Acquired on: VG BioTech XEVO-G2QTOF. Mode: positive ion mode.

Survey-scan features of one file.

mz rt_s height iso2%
91.506 649 6.9e2 -
112.522 649 4.7e2 -
113.016 649 6.4e2 -
223.985 650 6.0e2 -
286.907 650 3.3e2 -
223.989 650 5.8e2 -
207.161 650 3.8e2 -
577.520 651 3.6e2 -
229.146 651 3.5e2 -
199.176 651 3.5e2 -
283.266 651 3.4e2 -
113.020 651 3.5e2 -
576.507 651 3.3e2 -
279.095 652 4.6e2 -
283.263 653 4.5e2 -
284.914 653 4.7e2 -
114.093 653 4.3e2 -
329.164 653 3.8e2 -
187.127 653 3.6e2 -
69.071 654 4.0e2 -
112.519 654 3.4e2 -
198.186 654 3.4e2 -
171.139 654 5.5e2 -
570.466 654 3.5e2 -
448.223 654 4.9e2 -
482.401 654 3.5e2 -
223.989 654 7.3e2 -
279.164 654 4.7e2 -
391.282 654 4.4e2 -
136.024 654 4.1e2 -
570.452 654 3.2e2 -
329.160 654 5.6e2 -
403.237 654 5.4e2 -
659.451 654 4.9e2 -
214.092 654 3.7e2 -
615.412 654 5.1e2 -
339.344 656 4.1e2 -
157.133 656 7.4e2 -
656.283 656 6.8e2 -
279.159 656 5.2e2 -
